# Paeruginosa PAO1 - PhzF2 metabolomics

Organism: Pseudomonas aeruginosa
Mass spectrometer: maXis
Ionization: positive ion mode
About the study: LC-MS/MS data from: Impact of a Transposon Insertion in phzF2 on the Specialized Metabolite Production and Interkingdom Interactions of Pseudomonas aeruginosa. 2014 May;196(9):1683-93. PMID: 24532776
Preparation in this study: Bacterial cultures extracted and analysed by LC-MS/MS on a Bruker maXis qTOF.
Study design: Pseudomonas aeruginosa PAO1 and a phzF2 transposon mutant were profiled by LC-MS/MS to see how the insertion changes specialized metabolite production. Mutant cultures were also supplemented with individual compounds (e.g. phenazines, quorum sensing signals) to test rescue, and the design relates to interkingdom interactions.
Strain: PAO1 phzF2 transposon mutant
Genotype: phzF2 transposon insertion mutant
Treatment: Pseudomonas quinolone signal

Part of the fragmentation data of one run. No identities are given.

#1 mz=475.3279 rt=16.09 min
<peaks>
110.072 / 8
116.072 / 7
120.080 / 5
132.103 / 10
141.101 / 7
159.079 / 8
164.114 / 7
181.061 / 9
183.146 / 6
193.097 / 5
199.075 / 7
215.151 / 6
223.063 / 7
229.118 / 6
230.156 / 7
245.113 / 8
249.157 / 100
250.161 / 11
</peaks>

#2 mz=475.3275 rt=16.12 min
<peaks>
110.071 / 12
115.044 / 7
120.082 / 16
129.101 / 23
136.071 / 8
137.083 / 7
155.079 / 9
169.025 / 7
169.068 / 7
185.059 / 8
189.084 / 7
197.128 / 9
201.125 / 7
223.063 / 10
232.119 / 7
249.158 / 100
250.160 / 16
352.180 / 7
</peaks>

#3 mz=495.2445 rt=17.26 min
<peaks>
117.064 / 8
129.106 / 14
130.069 / 8
151.128 / 8
159.995 / 8
166.088 / 8
173.092 / 9
187.139 / 9
205.084 / 8
214.079 / 8
259.116 / 100
260.117 / 15
266.149 / 8
294.167 / 8
296.128 / 9
319.106 / 8
372.184 / 8
492.300 / 8
</peaks>

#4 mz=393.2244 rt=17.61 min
<peaks>
114.091 / 24
128.108 / 100
129.109 / 18
152.105 / 12
158.082 / 7
164.105 / 17
175.129 / 9
182.082 / 8
230.140 / 18
231.145 / 8
232.136 / 8
234.070 / 9
235.111 / 7
242.151 / 7
273.176 / 17
295.120 / 8
309.180 / 16
310.187 / 8
</peaks>

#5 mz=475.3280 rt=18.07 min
<peaks>
97.030 / 6
120.080 / 11
129.099 / 8
167.059 / 7
173.090 / 6
185.097 / 7
189.049 / 6
195.186 / 6
207.071 / 6
223.071 / 6
249.025 / 7
252.078 / 6
268.022 / 6
323.076 / 6
340.051 / 7
348.158 / 6
361.080 / 6
475.327 / 100
</peaks>

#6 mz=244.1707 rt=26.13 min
<peaks>
127.056 / 7
131.072 / 8
156.079 / 7
158.065 / 7
159.069 / 100
160.070 / 13
168.080 / 14
172.077 / 33
173.082 / 5
184.076 / 32
184.111 / 8
185.079 / 22
186.090 / 13
187.099 / 7
199.098 / 8
205.982 / 6
242.156 / 13
244.171 / 59
</peaks>

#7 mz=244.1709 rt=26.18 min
<peaks>
118.067 / 6
145.055 / 4
158.063 / 4
159.069 / 100
160.072 / 6
160.973 / 5
167.074 / 6
170.097 / 6
172.076 / 41
173.082 / 11
184.076 / 38
185.080 / 23
186.095 / 11
188.118 / 7
198.090 / 5
240.135 / 5
242.154 / 6
244.169 / 56
</peaks>

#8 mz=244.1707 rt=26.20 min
<peaks>
98.063 / 5
117.058 / 6
129.074 / 5
130.064 / 13
143.072 / 6
158.881 / 5
159.069 / 100
160.072 / 18
168.080 / 7
172.076 / 21
173.086 / 11
174.081 / 6
184.074 / 30
185.081 / 8
186.088 / 11
198.098 / 8
242.154 / 11
244.170 / 87
</peaks>

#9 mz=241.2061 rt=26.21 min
<peaks>
105.033 / 42
119.033 / 44
119.087 / 36
123.122 / 27
159.070 / 100
159.102 / 34
163.080 / 36
167.216 / 42
173.084 / 29
174.002 / 34
184.136 / 32
185.083 / 92
186.097 / 71
190.030 / 32
192.907 / 32
</peaks>

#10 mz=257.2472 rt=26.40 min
<peaks>
105.033 / 4
116.047 / 8
117.958 / 4
118.043 / 4
120.042 / 3
130.065 / 11
144.046 / 12
158.059 / 10
158.914 / 3
159.068 / 100
162.054 / 19
172.075 / 29
173.086 / 5
175.061 / 7
176.068 / 6
186.092 / 39
200.108 / 5
242.154 / 6
</peaks>

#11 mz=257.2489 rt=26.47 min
<peaks>
116.050 / 3
120.045 / 5
130.067 / 2
144.044 / 10
146.060 / 2
158.061 / 14
159.069 / 100
162.055 / 27
172.076 / 34
173.084 / 3
175.066 / 10
176.070 / 5
184.073 / 4
186.092 / 49
188.077 / 3
200.105 / 4
214.122 / 7
242.151 / 3
</peaks>

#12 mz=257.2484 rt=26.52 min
<peaks>
116.049 / 4
130.064 / 2
144.044 / 6
158.061 / 6
159.068 / 100
162.055 / 29
172.076 / 23
173.085 / 6
175.062 / 9
176.074 / 4
186.092 / 34
200.107 / 8
214.123 / 5
242.155 / 4
</peaks>

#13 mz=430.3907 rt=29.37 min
<peaks>
145.100 / 8
158.062 / 7
158.961 / 12
172.985 / 7
180.930 / 7
181.067 / 10
311.296 / 100
311.867 / 7
312.295 / 36
313.296 / 9
430.395 / 11
</peaks>

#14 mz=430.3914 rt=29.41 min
<peaks>
135.111 / 9
158.966 / 10
233.098 / 6
297.283 / 7
311.297 / 100
311.340 / 8
312.297 / 24
313.300 / 12
</peaks>

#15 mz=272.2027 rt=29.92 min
<peaks>
130.064 / 1
146.056 / 1
158.058 / 2
159.068 / 44
160.073 / 7
168.081 / 3
172.077 / 20
173.084 / 7
174.087 / 1
184.076 / 25
185.083 / 20
186.090 / 9
198.091 / 3
199.095 / 1
200.107 / 1
214.125 / 1
270.185 / 13
272.202 / 100
</peaks>

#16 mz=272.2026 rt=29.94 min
<peaks>
130.064 / 1
146.059 / 1
158.060 / 1
159.068 / 42
160.073 / 5
168.082 / 2
172.076 / 18
173.082 / 5
174.090 / 1
184.076 / 13
185.082 / 6
186.089 / 6
198.093 / 1
270.186 / 6
272.202 / 100
</peaks>

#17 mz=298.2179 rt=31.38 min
<peaks>
46.034 / 6
95.089 / 5
117.963 / 5
139.155 / 5
158.059 / 18
159.068 / 78
160.075 / 32
161.079 / 5
172.077 / 75
173.083 / 34
183.066 / 5
185.083 / 10
186.089 / 6
198.090 / 8
199.091 / 5
200.106 / 6
205.996 / 5
298.216 / 100
</peaks>

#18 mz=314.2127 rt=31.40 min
<peaks>
120.048 / 13
132.044 / 23
158.061 / 34
159.069 / 100
160.077 / 41
162.055 / 34
172.077 / 55
173.081 / 15
174.054 / 13
175.063 / 37
176.070 / 21
183.068 / 18
184.077 / 32
188.072 / 15
196.077 / 14
210.091 / 13
297.207 / 13
314.214 / 57
</peaks>

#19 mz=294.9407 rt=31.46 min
<peaks>
97.992 / 9
130.065 / 7
158.965 / 15
159.069 / 100
160.073 / 6
162.062 / 8
163.155 / 5
172.077 / 58
173.085 / 20
177.039 / 7
184.082 / 7
185.086 / 9
186.090 / 10
198.089 / 10
200.109 / 13
212.105 / 7
228.143 / 6
247.975 / 7
</peaks>

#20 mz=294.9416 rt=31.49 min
<peaks>
130.065 / 7
146.057 / 8
157.927 / 8
158.062 / 7
159.068 / 100
160.075 / 14
172.075 / 60
173.084 / 42
184.077 / 13
185.088 / 12
186.091 / 24
198.095 / 10
199.096 / 10
200.103 / 10
210.097 / 8
214.121 / 8
242.157 / 8
256.170 / 7
</peaks>

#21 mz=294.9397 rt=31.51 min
<peaks>
154.061 / 6
158.066 / 7
159.068 / 100
160.077 / 14
170.058 / 6
172.077 / 75
173.081 / 14
184.076 / 10
186.096 / 9
198.095 / 7
210.089 / 12
214.123 / 6
228.138 / 10
240.133 / 5
</peaks>

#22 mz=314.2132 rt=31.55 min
<peaks>
144.044 / 16
146.062 / 16
158.057 / 15
159.068 / 100
160.073 / 32
162.055 / 31
172.078 / 64
173.081 / 16
175.062 / 26
176.070 / 37
184.077 / 36
185.086 / 16
186.089 / 22
188.073 / 33
198.090 / 17
212.108 / 22
216.104 / 15
314.213 / 60
</peaks>

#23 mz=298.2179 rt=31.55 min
<peaks>
113.061 / 3
158.064 / 6
159.068 / 65
160.075 / 9
161.855 / 3
162.050 / 4
170.097 / 3
172.076 / 74
173.081 / 26
184.079 / 7
184.103 / 4
186.091 / 6
198.090 / 9
200.106 / 3
201.108 / 5
211.106 / 3
228.133 / 3
298.217 / 100
</peaks>

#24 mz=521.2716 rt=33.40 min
<peaks>
125.128 / 9
149.019 / 6
177.094 / 12
184.074 / 6
205.084 / 11
288.108 / 6
304.185 / 6
305.150 / 7
351.139 / 100
352.153 / 8
352.845 / 7
379.170 / 34
380.172 / 15
380.272 / 7
422.222 / 7
519.327 / 6
519.490 / 7
521.266 / 9
</peaks>

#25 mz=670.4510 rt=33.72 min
<peaks>
138.057 / 78
154.130 / 33
158.969 / 36
168.067 / 100
171.136 / 73
204.082 / 73
239.090 / 61
265.276 / 45
293.132 / 38
329.898 / 38
341.267 / 34
342.264 / 38
359.277 / 100
366.142 / 53
443.284 / 38
523.218 / 34
534.862 / 34
632.626 / 42
</peaks>

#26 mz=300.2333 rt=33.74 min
<peaks>
146.060 / 5
159.070 / 34
160.070 / 5
168.080 / 7
172.076 / 28
173.083 / 11
184.076 / 56
185.083 / 54
186.090 / 18
198.089 / 13
199.095 / 8
200.109 / 6
201.862 / 8
280.212 / 7
298.218 / 47
300.234 / 100
</peaks>

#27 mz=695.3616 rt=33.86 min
<peaks>
158.963 / 5
251.057 / 10
284.898 / 7
288.927 / 7
384.243 / 8
525.229 / 100
526.235 / 40
527.236 / 12
695.355 / 40
</peaks>

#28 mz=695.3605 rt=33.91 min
<peaks>
158.964 / 4
215.105 / 3
218.916 / 4
226.955 / 4
251.051 / 7
275.126 / 4
380.170 / 4
385.232 / 6
525.230 / 100
526.232 / 20
527.225 / 10
527.366 / 4
544.248 / 3
695.363 / 35
</peaks>

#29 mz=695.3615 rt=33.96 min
<peaks>
116.995 / 3
251.051 / 9
253.067 / 3
287.052 / 4
386.255 / 3
523.572 / 4
524.992 / 3
525.227 / 100
526.233 / 19
527.233 / 7
528.241 / 2
559.450 / 3
693.417 / 3
695.357 / 36
</peaks>

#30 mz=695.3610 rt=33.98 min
<peaks>
177.018 / 4
177.113 / 3
178.117 / 3
215.102 / 7
233.107 / 3
251.053 / 4
313.276 / 3
385.236 / 2
420.092 / 3
524.902 / 3
525.226 / 100
525.562 / 3
526.230 / 21
527.222 / 3
543.222 / 3
695.357 / 34
</peaks>

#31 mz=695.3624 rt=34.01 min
<peaks>
186.094 / 5
188.134 / 4
215.114 / 4
219.752 / 4
251.045 / 7
252.059 / 3
355.146 / 3
356.924 / 3
364.154 / 4
385.226 / 3
472.230 / 3
525.228 / 100
526.233 / 31
527.237 / 8
528.955 / 3
543.239 / 5
695.359 / 36
</peaks>

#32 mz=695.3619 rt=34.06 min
<peaks>
251.053 / 3
258.008 / 2
283.188 / 3
366.072 / 3
377.172 / 4
379.165 / 3
433.706 / 3
525.226 / 100
525.347 / 4
526.231 / 38
527.241 / 7
527.346 / 3
543.246 / 4
599.506 / 4
695.364 / 43
</peaks>

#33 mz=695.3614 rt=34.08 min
<peaks>
115.040 / 4
177.014 / 5
226.949 / 4
243.117 / 5
251.048 / 10
271.978 / 4
288.935 / 4
379.169 / 6
403.277 / 4
525.229 / 100
525.347 / 4
526.232 / 40
526.802 / 4
527.239 / 7
528.254 / 4
543.234 / 4
695.357 / 59
</peaks>

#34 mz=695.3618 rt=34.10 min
<peaks>
108.083 / 4
177.017 / 6
215.107 / 3
216.106 / 4
251.054 / 3
317.155 / 4
377.312 / 3
385.227 / 6
407.192 / 3
434.460 / 3
482.311 / 4
525.229 / 100
526.234 / 29
527.241 / 4
582.396 / 3
655.991 / 4
695.360 / 35
</peaks>

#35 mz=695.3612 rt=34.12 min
<peaks>
158.963 / 6
165.047 / 5
177.009 / 5
215.095 / 4
252.055 / 3
294.938 / 4
313.194 / 4
336.846 / 4
352.889 / 5
355.164 / 4
356.901 / 7
379.177 / 7
456.551 / 5
525.227 / 100
526.229 / 17
527.233 / 13
549.285 / 8
695.359 / 49
</peaks>

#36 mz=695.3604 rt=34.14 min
<peaks>
157.106 / 5
158.963 / 5
195.041 / 5
251.048 / 4
343.152 / 5
444.832 / 5
523.703 / 5
525.227 / 100
526.230 / 40
527.231 / 4
695.358 / 56
</peaks>

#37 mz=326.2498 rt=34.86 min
<peaks>
95.084 / 5
158.063 / 5
159.069 / 25
160.072 / 10
168.084 / 12
172.077 / 51
173.080 / 8
174.083 / 5
184.073 / 16
185.086 / 13
186.091 / 11
198.095 / 13
200.106 / 11
212.103 / 8
256.167 / 9
265.022 / 5
324.231 / 26
326.250 / 100
</peaks>

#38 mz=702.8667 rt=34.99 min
<peaks>
106.951 / 7
117.088 / 7
139.055 / 8
158.962 / 23
207.174 / 8
223.067 / 7
226.953 / 100
288.936 / 8
294.940 / 27
299.064 / 12
355.070 / 31
357.061 / 9
360.023 / 10
362.926 / 21
373.165 / 8
430.917 / 9
570.877 / 9
633.149 / 8
</peaks>

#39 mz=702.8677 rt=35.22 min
<peaks>
158.962 / 12
159.973 / 7
223.070 / 11
224.061 / 9
226.951 / 100
227.952 / 14
228.953 / 8
294.939 / 51
297.080 / 10
299.063 / 16
341.010 / 12
355.071 / 45
356.070 / 19
358.076 / 10
362.928 / 16
371.102 / 16
429.089 / 11
430.910 / 9
</peaks>

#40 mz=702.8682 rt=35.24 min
<peaks>
158.965 / 17
223.062 / 25
226.953 / 100
227.953 / 8
281.059 / 8
294.937 / 19
297.083 / 12
299.064 / 8
355.069 / 21
362.929 / 40
371.102 / 48
373.097 / 13
429.088 / 16
430.915 / 57
445.121 / 12
446.119 / 13
498.903 / 14
499.907 / 10
</peaks>

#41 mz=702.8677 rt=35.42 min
<peaks>
158.965 / 30
223.063 / 20
224.067 / 9
226.952 / 100
294.939 / 23
297.083 / 11
300.062 / 13
341.017 / 16
355.071 / 35
356.077 / 10
357.076 / 13
359.032 / 11
360.033 / 11
362.927 / 21
371.103 / 33
429.090 / 27
430.092 / 23
430.915 / 19
</peaks>

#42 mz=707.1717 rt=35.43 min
<peaks>
158.963 / 15
167.012 / 8
197.122 / 10
216.925 / 8
226.060 / 10
226.954 / 25
227.965 / 11
228.957 / 15
269.998 / 9
281.054 / 7
299.065 / 13
355.072 / 20
357.063 / 31
365.131 / 13
366.133 / 8
370.009 / 8
429.098 / 10
707.171 / 100
</peaks>

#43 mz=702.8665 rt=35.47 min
<peaks>
158.965 / 20
225.057 / 13
226.950 / 100
281.051 / 15
294.940 / 12
299.064 / 20
315.112 / 16
355.072 / 51
356.070 / 22
357.074 / 14
359.026 / 35
362.925 / 21
371.102 / 16
372.091 / 16
429.089 / 15
430.093 / 14
699.405 / 14
700.397 / 21
</peaks>

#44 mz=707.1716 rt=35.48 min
<peaks>
151.041 / 12
158.963 / 11
225.047 / 10
226.951 / 34
252.880 / 18
295.943 / 11
301.054 / 10
303.049 / 11
331.913 / 10
355.070 / 21
356.071 / 10
357.072 / 11
358.058 / 10
361.064 / 10
365.133 / 15
430.091 / 10
502.046 / 11
707.168 / 100
</peaks>

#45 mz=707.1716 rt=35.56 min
<peaks>
223.062 / 12
225.065 / 7
226.952 / 14
265.962 / 7
299.065 / 8
342.012 / 8
355.069 / 11
357.066 / 12
358.076 / 8
365.135 / 16
373.110 / 10
429.080 / 11
430.090 / 10
431.080 / 18
446.126 / 7
526.219 / 7
704.435 / 8
707.170 / 100
</peaks>

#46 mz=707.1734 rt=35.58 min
<peaks>
223.067 / 14
226.950 / 12
298.080 / 8
299.085 / 9
355.076 / 10
356.071 / 10
357.068 / 33
358.072 / 10
363.911 / 8
365.019 / 7
367.146 / 10
373.101 / 10
429.081 / 7
431.083 / 16
432.085 / 13
433.110 / 8
705.483 / 8
707.170 / 100
</peaks>

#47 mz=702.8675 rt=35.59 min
<peaks>
158.962 / 23
223.069 / 29
224.059 / 13
226.953 / 81
227.962 / 14
294.940 / 31
297.082 / 24
355.069 / 34
362.927 / 30
371.106 / 100
372.103 / 24
373.095 / 31
429.090 / 16
430.915 / 22
445.121 / 26
446.125 / 23
447.122 / 16
498.897 / 15
</peaks>

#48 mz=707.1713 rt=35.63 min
<peaks>
151.042 / 8
223.065 / 11
226.953 / 21
245.103 / 8
288.307 / 8
294.942 / 9
298.085 / 10
299.060 / 15
300.064 / 12
355.067 / 15
356.072 / 10
357.072 / 22
365.127 / 17
371.380 / 9
430.087 / 8
431.074 / 16
705.566 / 9
707.169 / 100
</peaks>

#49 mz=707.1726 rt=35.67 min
<peaks>
158.965 / 5
207.037 / 5
223.060 / 10
224.068 / 9
226.954 / 11
268.996 / 5
297.088 / 6
300.067 / 5
301.062 / 6
355.068 / 7
356.067 / 14
357.066 / 16
358.080 / 8
359.038 / 6
360.031 / 5
430.082 / 6
431.091 / 6
707.168 / 100
</peaks>

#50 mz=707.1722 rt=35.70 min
<peaks>
158.964 / 8
223.062 / 8
224.060 / 16
226.950 / 16
299.063 / 7
301.057 / 7
343.014 / 6
355.066 / 9
356.071 / 13
357.067 / 12
359.020 / 9
361.035 / 9
373.077 / 7
429.089 / 8
431.076 / 8
447.121 / 7
540.250 / 6
707.170 / 100
</peaks>

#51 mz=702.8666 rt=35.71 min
<peaks>
149.044 / 12
158.964 / 27
223.062 / 21
226.952 / 100
285.015 / 16
294.937 / 41
297.087 / 12
299.062 / 32
341.021 / 21
355.069 / 76
356.073 / 32
357.071 / 29
359.030 / 22
362.926 / 15
371.102 / 50
429.086 / 20
430.094 / 13
430.912 / 17
</peaks>

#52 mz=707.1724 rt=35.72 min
<peaks>
158.962 / 14
185.073 / 6
223.065 / 26
226.950 / 12
297.074 / 6
298.081 / 9
299.063 / 11
341.015 / 8
344.018 / 6
355.069 / 9
357.068 / 6
359.034 / 10
361.029 / 5
365.140 / 8
372.095 / 8
373.101 / 8
429.086 / 7
707.168 / 100
</peaks>

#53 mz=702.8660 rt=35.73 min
<peaks>
223.065 / 14
226.950 / 42
294.938 / 35
297.082 / 28
299.063 / 15
355.070 / 38
356.071 / 21
359.025 / 17
362.925 / 30
371.101 / 100
372.105 / 22
373.094 / 23
429.092 / 30
430.916 / 30
445.120 / 25
446.118 / 19
447.114 / 16
498.906 / 15
</peaks>

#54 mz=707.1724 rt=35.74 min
<peaks>
150.054 / 4
158.966 / 4
223.063 / 5
225.062 / 6
226.949 / 6
297.090 / 6
298.082 / 4
299.063 / 10
355.076 / 13
356.068 / 8
357.065 / 12
358.070 / 6
359.022 / 4
371.104 / 5
372.110 / 4
373.110 / 4
431.091 / 4
707.167 / 100
</peaks>

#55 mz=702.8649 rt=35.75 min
<peaks>
158.964 / 17
223.063 / 33
226.952 / 62
294.939 / 57
297.081 / 27
298.084 / 18
355.068 / 30
357.069 / 12
362.925 / 41
371.101 / 100
372.102 / 32
373.104 / 44
429.091 / 27
430.087 / 23
430.915 / 26
445.122 / 24
447.116 / 16
498.894 / 16
</peaks>

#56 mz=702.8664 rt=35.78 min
<peaks>
149.045 / 12
223.063 / 30
226.951 / 35
294.940 / 20
297.083 / 32
355.070 / 25
356.064 / 12
359.034 / 11
362.925 / 34
371.099 / 100
372.105 / 22
373.104 / 19
429.087 / 32
430.918 / 17
431.087 / 14
445.125 / 36
446.123 / 21
566.901 / 10
</peaks>

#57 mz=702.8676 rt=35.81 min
<peaks>
223.067 / 13
226.952 / 24
294.937 / 22
297.082 / 18
299.060 / 9
355.072 / 19
357.068 / 10
359.029 / 9
362.927 / 23
371.101 / 100
372.104 / 14
373.106 / 17
429.088 / 30
430.089 / 15
430.915 / 21
445.120 / 25
446.122 / 10
447.111 / 11
</peaks>

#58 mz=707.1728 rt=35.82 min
<peaks>
226.953 / 5
283.057 / 5
298.084 / 4
299.080 / 5
301.060 / 4
343.012 / 5
355.068 / 10
356.071 / 11
357.073 / 10
358.072 / 9
359.032 / 4
359.065 / 5
371.106 / 5
373.103 / 12
374.097 / 7
430.091 / 4
431.092 / 5
707.170 / 100
</peaks>

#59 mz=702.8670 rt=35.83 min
<peaks>
167.059 / 11
223.063 / 29
226.952 / 41
281.054 / 13
294.941 / 24
297.082 / 17
355.070 / 45
359.025 / 12
362.925 / 38
371.102 / 100
372.106 / 38
373.100 / 23
429.088 / 45
430.094 / 12
430.919 / 19
445.123 / 56
446.120 / 24
498.899 / 12
</peaks>

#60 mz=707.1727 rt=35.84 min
<peaks>
223.064 / 8
225.060 / 8
226.952 / 5
227.944 / 5
282.754 / 4
285.011 / 5
301.057 / 5
355.074 / 9
356.072 / 15
357.064 / 14
358.064 / 11
359.025 / 7
360.037 / 5
371.101 / 8
372.105 / 5
429.092 / 8
430.083 / 4
707.170 / 100
</peaks>

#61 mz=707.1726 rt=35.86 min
<peaks>
223.057 / 6
226.953 / 7
281.050 / 5
285.013 / 5
297.087 / 4
299.063 / 4
301.057 / 4
355.073 / 9
356.076 / 10
357.069 / 10
361.024 / 4
371.105 / 6
372.104 / 5
374.098 / 5
375.085 / 4
432.085 / 4
448.116 / 5
707.169 / 100
</peaks>

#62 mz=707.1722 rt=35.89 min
<peaks>
149.045 / 10
150.049 / 7
223.065 / 7
226.952 / 12
227.956 / 7
269.002 / 5
299.063 / 8
355.068 / 20
356.067 / 10
357.069 / 15
358.065 / 7
359.028 / 6
371.102 / 6
372.114 / 6
373.092 / 7
431.091 / 9
432.084 / 7
707.168 / 100
</peaks>

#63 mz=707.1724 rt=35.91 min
<peaks>
223.064 / 8
224.065 / 5
225.063 / 5
226.953 / 4
299.064 / 5
301.061 / 4
355.067 / 7
356.071 / 8
357.067 / 11
359.029 / 3
361.024 / 5
371.102 / 4
373.097 / 4
430.094 / 4
431.086 / 6
432.085 / 4
447.114 / 4
707.167 / 100
</peaks>

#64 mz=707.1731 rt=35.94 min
<peaks>
223.064 / 8
224.065 / 4
225.065 / 4
226.952 / 8
227.941 / 4
281.053 / 4
283.046 / 4
299.072 / 6
355.069 / 9
356.076 / 11
357.067 / 19
358.069 / 11
359.030 / 5
361.023 / 4
373.101 / 6
375.075 / 5
431.090 / 6
707.168 / 100
</peaks>

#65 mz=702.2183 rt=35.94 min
<peaks>
158.963 / 22
223.064 / 33
226.952 / 100
266.994 / 12
281.051 / 24
285.012 / 14
294.940 / 20
297.083 / 19
299.063 / 48
300.060 / 14
355.070 / 96
356.071 / 41
359.031 / 33
371.102 / 46
372.102 / 16
429.086 / 32
430.088 / 15
445.121 / 15
</peaks>

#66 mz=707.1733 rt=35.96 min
<peaks>
158.965 / 6
223.065 / 9
225.063 / 4
281.051 / 4
298.085 / 4
299.059 / 10
301.057 / 4
302.061 / 4
355.068 / 5
356.072 / 5
357.071 / 12
358.063 / 5
371.100 / 9
373.102 / 6
430.089 / 5
431.076 / 5
432.083 / 4
707.168 / 100
</peaks>

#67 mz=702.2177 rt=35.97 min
<peaks>
149.044 / 20
158.964 / 25
223.064 / 31
224.065 / 19
226.952 / 93
281.054 / 18
294.938 / 20
297.084 / 27
299.059 / 31
300.067 / 20
355.071 / 100
356.069 / 41
357.069 / 36
359.027 / 32
360.027 / 16
371.101 / 37
372.100 / 17
430.092 / 17
</peaks>

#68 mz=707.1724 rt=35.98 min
<peaks>
149.046 / 5
223.065 / 8
224.065 / 4
225.061 / 4
226.952 / 7
227.038 / 3
297.082 / 4
355.070 / 4
356.067 / 11
357.068 / 12
371.101 / 5
372.098 / 8
373.098 / 6
429.090 / 4
430.087 / 6
432.077 / 3
525.230 / 4
707.165 / 100
</peaks>

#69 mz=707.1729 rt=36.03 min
<peaks>
223.063 / 6
224.064 / 6
299.063 / 3
343.014 / 3
355.070 / 7
356.071 / 9
357.069 / 13
358.065 / 5
360.031 / 3
361.036 / 3
371.107 / 3
372.107 / 4
429.096 / 3
431.088 / 6
432.093 / 3
525.228 / 6
539.250 / 3
707.169 / 100
</peaks>

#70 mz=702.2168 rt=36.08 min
<peaks>
158.964 / 25
223.063 / 55
226.952 / 33
281.048 / 24
294.938 / 20
297.083 / 15
299.064 / 49
341.020 / 12
355.070 / 100
356.071 / 46
357.068 / 15
359.030 / 26
361.025 / 14
371.104 / 43
372.104 / 25
429.092 / 47
430.092 / 18
699.394 / 22
</peaks>

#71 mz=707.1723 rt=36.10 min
<peaks>
223.063 / 4
226.954 / 5
281.056 / 4
297.079 / 3
299.068 / 3
355.071 / 8
356.071 / 9
357.071 / 8
358.069 / 3
359.028 / 6
360.033 / 3
371.105 / 3
372.106 / 4
373.093 / 3
429.089 / 3
430.087 / 5
525.229 / 3
707.168 / 100
</peaks>

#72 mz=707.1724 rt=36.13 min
<peaks>
223.064 / 4
225.057 / 4
226.954 / 3
287.008 / 4
300.058 / 3
343.013 / 3
355.071 / 7
356.069 / 5
357.070 / 13
359.030 / 3
361.035 / 4
371.103 / 3
372.103 / 4
373.100 / 5
429.090 / 4
431.085 / 4
525.228 / 3
707.169 / 100
</peaks>

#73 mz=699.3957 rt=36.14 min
<peaks>
149.042 / 11
223.064 / 45
226.952 / 55
281.050 / 23
294.940 / 17
297.080 / 17
299.062 / 53
315.106 / 14
355.071 / 100
356.071 / 23
359.028 / 23
362.927 / 16
371.101 / 38
372.105 / 19
407.279 / 21
429.090 / 21
503.242 / 12
699.390 / 66
</peaks>

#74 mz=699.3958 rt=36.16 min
<peaks>
158.962 / 15
223.064 / 38
224.064 / 11
226.953 / 44
281.055 / 14
294.940 / 18
297.083 / 12
299.063 / 29
355.071 / 100
356.074 / 14
359.030 / 25
371.103 / 40
372.105 / 18
407.278 / 14
429.090 / 40
430.091 / 16
503.252 / 12
699.394 / 44
</peaks>
